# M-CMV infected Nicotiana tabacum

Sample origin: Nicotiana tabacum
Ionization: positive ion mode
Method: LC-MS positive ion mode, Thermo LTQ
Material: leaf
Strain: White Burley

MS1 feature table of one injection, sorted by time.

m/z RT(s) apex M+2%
226.1 98 1.7e4 -
230.1 99 4.2e4 -
374.3 99 3.9e4 -
191.0 99 3.2e4 -
371.2 100 2.2e4 -
261.2 100 2.1e4 -
366.2 100 4.6e4 -
156.1 100 2.7e4 -
457.1 100 2.2e4 -
120.0 100 1.4e4 -
211.1 101 7.3e4 -
322.3 101 6.2e4 -
213.0 101 3.5e4 -
340.1 101 3.0e4 -
270.1 101 2.9e4 -
320.1 101 2.6e4 -
275.2 101 1.5e4 -
203.1 101 6.3e4 -
333.2 101 1.4e4 -
328.1 102 6.8e4 -
100.0 102 3.7e4 -
234.1 102 2.3e4 -
190.1 102 2.0e4 -
252.2 102 1.4e4 -
160.2 102 2.8e4 -
220.2 102 2.4e4 -
284.1 102 2.1e4 -
148.1 102 1.9e4 -
326.1 102 1.8e4 -
300.2 103 1.3e4 -
536.4 104 4.2e4 -
538.3 104 3.3e4 14
206.1 104 2.6e4 -
807.6 104 2.3e4 9
363.3 104 1.6e4 -
372.2 104 1.4e4 -
403.7 104 6.9e4 -
162.3 104 4.8e4 -
200.2 104 3.9e4 -
400.3 104 1.7e4 -
406.3 104 1.6e4 -
395.3 104 1.6e4 -
443.4 105 6.2e4 -
243.4 105 4.5e4 -
404.4 105 2.6e4 -
383.3 105 2.2e4 -
485.5 105 1.9e4 -
465.5 105 1.8e4 -
281.3 105 2.1e4 -
392.2 105 1.7e4 -
209.1 106 4.4e4 -
275.2 106 3.4e4 -
287.2 106 3.2e4 -
262.2 106 2.5e4 -
361.2 106 1.4e4 -
306.1 106 1.3e4 -
114.1 107 1.9e4 -
318.1 107 6.4e4 -
184.1 107 2.9e4 -
236.3 107 2.3e4 -
465.5 107 2.1e4 -
536.4 108 6.5e4 -
242.1 109 7.5e4 -
492.0 109 4.2e4 23
319.0 109 2.8e4 -
307.2 109 1.8e4 -
320.1 109 1.3e4 -
190.2 109 2.3e4 -
335.3 109 1.7e4 -
504.9 109 1.7e4 -
286.2 110 4.2e4 -
645.6 110 2.6e4 8
821.6 110 1.4e4 -
328.2 110 1.3e4 -
382.1 110 1.9e4 -
177.1 110 1.3e4 -
201.0 110 2.5e4 -
219.2 110 1.8e4 -
250.2 110 1.7e4 -
317.1 111 1.3e4 -
185.1 111 5.8e4 -
322.4 111 3.8e4 -
805.7 111 2.0e4 -
282.2 112 3.6e4 -
178.2 112 2.9e4 -
322.1 112 2.4e4 -
481.4 112 2.7e4 -
214.2 112 1.9e4 -
233.2 112 1.4e4 -
303.4 113 6.0e4 -
302.4 113 5.7e4 -
298.2 113 4.9e4 17
243.9 113 4.8e4 -
485.5 113 4.7e4 -
521.3 113 2.9e4 -
305.2 113 2.6e4 -
162.3 113 2.2e4 -
452.1 113 4.3e4 -
454.2 113 3.2e4 -
457.3 113 1.9e4 -
